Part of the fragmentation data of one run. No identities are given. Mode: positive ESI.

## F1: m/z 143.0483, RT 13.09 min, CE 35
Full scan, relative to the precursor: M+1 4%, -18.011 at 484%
strong, 25-100%:
119.9878; 137.9982
medium, 5-25%:
60.9511; 60.9584; 72.0816; 95.0494; 102.0223; 114.1154; 120.0236; 120.0328
weak, 0-5%:
72.0957

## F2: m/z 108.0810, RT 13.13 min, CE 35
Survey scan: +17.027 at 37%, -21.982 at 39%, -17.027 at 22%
strong, 25-100%:
108.0810
weak, 0-5%:
52.0057; 57.0692; 57.0774; 59.0612; 94.9115

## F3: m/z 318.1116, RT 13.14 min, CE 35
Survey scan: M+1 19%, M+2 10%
strong, 25-100%:
248.0433; 290.0903; 295.0955; 313.1061
medium, 5-25%:
146.0661; 201.0062; 218.8501; 219.0169; 220.0826; 230.0331; 254.0328; 268.0484; 270.0635; 271.9915; 272.0434; 272.0803; 286.0592; 288.0744; 295.0088; 318.1117

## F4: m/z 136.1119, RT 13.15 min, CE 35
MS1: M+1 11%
strong, 25-100%:
136.1120
weak, 0-5%:
121.0886

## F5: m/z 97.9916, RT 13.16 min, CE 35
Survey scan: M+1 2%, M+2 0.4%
strong, 25-100%:
56.9655

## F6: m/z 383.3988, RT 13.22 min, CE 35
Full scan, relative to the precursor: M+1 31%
strong, 25-100%:
78.8991; 82.1005; 236.9403; 238.0197; 266.9580; 289.9738; 348.9145; 366.9414

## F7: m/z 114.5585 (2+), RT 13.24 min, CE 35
strong, 25-100%:
72.0814
medium, 5-25%:
55.0550; 69.0704; 70.0657; 79.0548; 86.0843; 96.0811; 97.0844; 98.0968; 132.9658; 150.9763; 219.9634
weak, 0-5%:
54.4096; 95.4708; 123.6196; 168.9866

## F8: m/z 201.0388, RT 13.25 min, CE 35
strong, 25-100%:
139.0154
medium, 5-25%:
98.9846; 136.9588; 136.9964; 154.9693; 155.0063; 160.0123; 172.9729; 172.9801; 178.0225
weak, 0-5%:
154.9625; 195.9884

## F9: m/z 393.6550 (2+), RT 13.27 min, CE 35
strong, 25-100%:
209.0922; 214.2551; 214.2684; 333.1288; 384.6490; 393.6543
medium, 5-25%:
58.6078; 65.7129; 66.6583; 67.3880; 69.5046; 72.4128; 75.5288; 75.6185; 78.9654; 84.2066; 94.3477; 126.4259; 149.0712; 163.0863; 177.7775; 186.0997; 193.7391; 204.2952; 213.1165; 215.1308; 216.5276; 227.1022; 245.1131; 259.4076; 267.5559; 326.9469; 385.1513; 415.1348; 436.1710; 551.5118

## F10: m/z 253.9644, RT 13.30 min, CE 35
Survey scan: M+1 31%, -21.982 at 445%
strong, 25-100%:
212.9383; 230.9486; 248.9468
medium, 5-25%:
104.1073; 208.0124; 253.9647
weak, 0-5%:
63.9508; 161.1623

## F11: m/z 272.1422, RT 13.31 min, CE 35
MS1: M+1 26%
strong, 25-100%:
104.0291; 107.8921; 127.0383; 129.9658; 147.1910; 160.8482; 167.0087; 192.8134; 254.2467; 260.8467; 266.9572; 269.3148

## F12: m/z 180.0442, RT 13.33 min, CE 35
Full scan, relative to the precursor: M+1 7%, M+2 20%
strong, 25-100%:
56.9655; 97.9917; 116.0021; 134.0125; 152.0232
medium, 5-25%:
134.9989; 139.0176; 153.0093; 157.0283; 174.9913
weak, 0-5%:
156.9807; 176.0253

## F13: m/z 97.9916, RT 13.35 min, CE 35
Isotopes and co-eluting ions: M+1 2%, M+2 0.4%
strong, 25-100%:
56.9655

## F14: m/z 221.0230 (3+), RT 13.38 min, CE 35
strong, 25-100%:
162.0996; 174.9915; 194.9404; 197.9840; 215.9942
medium, 5-25%:
86.0603; 142.0042; 154.0345; 156.0658; 156.9808; 161.0964; 179.9644; 181.6630; 192.9886; 197.9741; 198.0083; 211.0003; 212.9506; 217.8818; 235.9666; 248.2330; 386.7477; 449.7276; 528.6899; 645.2183
weak, 0-5%:
57.0705; 69.5228; 88.0635; 127.2407; 194.9054; 238.9298; 386.2041; 468.6682; 574.4540; 576.0987; 581.8502

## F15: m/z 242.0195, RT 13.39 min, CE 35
strong, 25-100%:
195.9877; 213.9979; 218.9662; 219.0038; 237.0135
medium, 5-25%:
58.9934; 68.0944; 150.9773; 155.9229; 172.1160; 173.8990; 174.9930; 178.9588; 194.9873; 195.9614; 212.9977; 225.0861; 226.1807; 226.8439; 242.0197

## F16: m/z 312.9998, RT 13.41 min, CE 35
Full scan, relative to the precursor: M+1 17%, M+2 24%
strong, 25-100%:
91.0547; 149.0234; 153.0093; 158.0147; 176.0256; 286.9059; 304.9159
medium, 5-25%:
81.9335; 114.0764; 134.0113; 134.9986; 156.1123; 181.0311; 193.1341; 199.0415; 220.1292; 220.1422; 289.9250; 289.9413; 289.9642

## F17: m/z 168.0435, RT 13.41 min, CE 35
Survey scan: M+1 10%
strong, 25-100%:
102.0223; 120.0326; 122.0118; 145.0277; 163.0381
medium, 5-25%:
84.0118; 119.0358; 121.9935; 125.0380; 140.0037; 140.0221; 140.0339; 143.0484; 145.0096; 163.0200; 168.0436
weak, 0-5%:
104.0014

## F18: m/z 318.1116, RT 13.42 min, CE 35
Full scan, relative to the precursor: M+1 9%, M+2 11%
strong, 25-100%:
248.0434; 290.0903; 295.0957; 313.1063
medium, 5-25%:
201.0070; 219.0173; 220.0822; 230.0331; 254.0330; 268.0493; 270.0644; 271.9923; 272.0440; 272.0799; 288.0746; 318.1120
weak, 0-5%:
128.0560; 286.0605

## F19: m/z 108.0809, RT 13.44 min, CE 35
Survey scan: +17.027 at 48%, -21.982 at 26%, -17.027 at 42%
strong, 25-100%:
108.0810
weak, 0-5%:
61.9802; 69.0832; 69.9771; 78.8804

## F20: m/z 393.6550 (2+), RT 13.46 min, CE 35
strong, 25-100%:
209.0920; 217.3587; 333.1289; 384.6497; 393.6552
medium, 5-25%:
149.0712; 150.0787; 163.0860; 165.1026; 186.0997; 201.1227; 210.0761; 227.1030; 230.1261; 245.1129; 265.0811; 274.9593; 334.1320; 385.1521; 415.1346; 436.1714
weak, 0-5%:
90.6971; 98.9072; 100.6384; 111.9980; 116.0749; 152.0704; 230.0881; 255.4146

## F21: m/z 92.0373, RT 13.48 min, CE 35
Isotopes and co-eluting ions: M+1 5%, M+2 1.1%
strong, 25-100%:
52.0189
medium, 5-25%:
65.0266; 66.0220; 74.0607; 92.0374

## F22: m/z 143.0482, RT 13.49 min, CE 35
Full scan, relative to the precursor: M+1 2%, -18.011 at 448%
strong, 25-100%:
60.9584; 119.9877; 137.9980
medium, 5-25%:
60.9512; 92.1107; 101.1010; 102.0223; 114.1154; 120.0326; 136.0458

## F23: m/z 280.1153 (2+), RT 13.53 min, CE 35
strong, 25-100%:
280.1155
medium, 5-25%:
212.9383; 230.9487; 241.1002; 250.6093; 251.9807; 257.1127
weak, 0-5%:
84.0448; 136.0395; 163.5708; 209.0918; 211.1079; 217.0893; 218.0975; 218.7120; 225.0868; 225.5898; 228.5958; 232.0952; 233.9702; 234.0916; 240.5955; 245.1132; 246.0920; 249.6011; 250.1044; 251.1111; 252.9781; 256.9969; 258.0292; 265.1123; 269.9910; 272.6042; 274.9597; 274.9965; 333.1289

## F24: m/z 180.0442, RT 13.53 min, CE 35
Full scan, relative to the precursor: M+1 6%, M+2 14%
strong, 25-100%:
56.9655; 97.9918; 116.0021; 134.0124
medium, 5-25%:
134.9989; 139.0177; 152.0230; 153.0097; 157.0284; 174.9915

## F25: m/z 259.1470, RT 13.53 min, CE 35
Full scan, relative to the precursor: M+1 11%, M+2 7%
strong, 25-100%:
212.9761; 235.9921
medium, 5-25%:
57.0705; 68.9053; 175.1120; 191.0142; 192.2002; 209.9683; 210.8563; 212.9602; 216.7986; 217.1590

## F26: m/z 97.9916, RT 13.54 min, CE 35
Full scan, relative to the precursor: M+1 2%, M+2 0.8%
strong, 25-100%:
56.9655

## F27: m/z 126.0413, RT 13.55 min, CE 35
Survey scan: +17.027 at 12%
strong, 25-100%:
109.0052
medium, 5-25%:
97.0051; 101.0254; 102.0222; 103.0256; 108.0211; 119.0358; 120.0326; 121.0152; 121.0360
weak, 0-5%:
57.9296

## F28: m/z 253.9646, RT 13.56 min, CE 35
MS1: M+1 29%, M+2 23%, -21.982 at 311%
strong, 25-100%:
212.9382; 230.9488; 248.9465
medium, 5-25%:
68.9052; 92.8761; 120.9652; 162.0852; 184.1103; 192.8645; 213.0008; 253.9649
weak, 0-5%:
120.9719; 224.9984; 226.8304

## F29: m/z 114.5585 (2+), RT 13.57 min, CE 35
strong, 25-100%:
72.0814
medium, 5-25%:
55.0549; 69.0705; 70.0658; 72.1664; 79.0548; 85.0763; 96.0811; 98.0968; 132.9658; 150.9766; 158.7441; 168.9868; 218.6636; 218.6761
weak, 0-5%:
69.1378; 71.0691; 97.0653; 97.0845; 138.9664; 166.1234

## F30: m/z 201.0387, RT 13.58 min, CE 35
strong, 25-100%:
139.0154; 154.9691; 178.0225
medium, 5-25%:
98.9845; 120.0198; 136.9586; 136.9964; 154.9625; 155.0068; 160.0123; 172.9724; 172.9802; 176.0258; 177.9778; 190.0004; 195.9885; 201.0378
weak, 0-5%:
60.0676; 83.0778; 119.0191; 126.8459

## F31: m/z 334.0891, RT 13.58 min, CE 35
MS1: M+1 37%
strong, 25-100%:
288.0576; 306.0678
medium, 5-25%:
56.9657; 108.1200; 109.9719; 216.9846; 226.8457; 245.2619; 262.1861; 264.8669; 270.0472; 286.0423; 304.0520; 311.0728; 329.0834
weak, 0-5%:
82.9191; 95.0861; 108.8519; 224.1060; 274.0634

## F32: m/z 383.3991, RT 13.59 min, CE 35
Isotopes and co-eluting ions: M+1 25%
strong, 25-100%:
216.0452; 266.9572
medium, 5-25%:
58.9456; 65.9335; 79.0117; 104.9901; 168.8396; 193.1333; 198.2447; 255.9151; 267.9587; 283.1523; 296.2364; 308.9339; 357.0778; 379.4388

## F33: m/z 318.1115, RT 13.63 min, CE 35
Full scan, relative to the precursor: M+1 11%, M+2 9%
strong, 25-100%:
248.0437; 290.0905; 295.0959; 313.1064
medium, 5-25%:
201.0065; 219.0172; 230.0333; 254.0331; 268.0494; 270.0642; 271.9930; 272.0436; 272.0801; 286.0592; 288.0750; 318.1117
weak, 0-5%:
128.0557

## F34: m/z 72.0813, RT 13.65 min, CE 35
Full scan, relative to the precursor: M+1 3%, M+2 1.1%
strong, 25-100%:
72.0814
medium, 5-25%:
55.0550; 57.0580

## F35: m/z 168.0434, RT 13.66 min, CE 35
strong, 25-100%:
102.0222; 120.0326; 122.0117; 145.0276; 163.0380
medium, 5-25%:
84.0118; 121.9936; 125.0379; 140.0040; 140.0220; 143.0483; 145.0094; 163.0201; 168.0435

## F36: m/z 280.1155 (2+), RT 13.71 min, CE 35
strong, 25-100%:
280.1155
medium, 5-25%:
241.0997; 250.6090
weak, 0-5%:
163.0863; 197.0918; 209.0919; 211.0894; 211.1076; 212.9380; 213.0867; 218.0972; 218.8582; 223.0890; 225.0867; 226.0944; 227.1024; 228.5959; 230.9484; 232.0946; 234.0919; 235.0999; 235.6030; 240.5955; 241.6028; 243.0975; 245.1129; 246.0924; 248.0896; 249.6005; 250.1043; 251.9803; 257.0950; 257.1129; 263.5986; 272.6037; 333.1289

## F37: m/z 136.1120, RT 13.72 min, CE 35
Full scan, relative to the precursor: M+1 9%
strong, 25-100%:
136.1120
weak, 0-5%:
121.0888

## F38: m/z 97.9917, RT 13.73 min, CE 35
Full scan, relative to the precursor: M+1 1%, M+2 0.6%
strong, 25-100%:
56.9655

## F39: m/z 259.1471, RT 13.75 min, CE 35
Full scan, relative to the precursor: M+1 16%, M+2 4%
strong, 25-100%:
212.9760; 235.9923
medium, 5-25%:
95.0759; 180.1763; 185.1326; 208.9672; 209.9682; 212.9625; 217.1584; 230.9731; 231.1748

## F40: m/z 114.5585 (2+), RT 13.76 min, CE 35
strong, 25-100%:
72.0815
medium, 5-25%:
55.0549; 58.0659; 69.0705; 69.2193; 70.0658; 79.0548; 96.0812; 98.0968; 132.9658; 150.9765; 168.9872; 219.3668; 228.3179
weak, 0-5%:
71.0862; 73.3423; 75.3846; 76.1922; 80.1706; 82.3333; 86.0971; 94.0133; 98.4554; 100.3935; 111.4295; 126.2431

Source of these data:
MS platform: Q Exactive
Sample: material: marine particulate matter on filter; treatment: 13C7,15N-labelled homarine; latitude and longitude as deposited: 48.15 N, 123.01 W; setting: Puget Sound seawater, 8 m depth, summer; time: 96 hours; method: HILIC positive mode DDA; dose: 90 nM
Project: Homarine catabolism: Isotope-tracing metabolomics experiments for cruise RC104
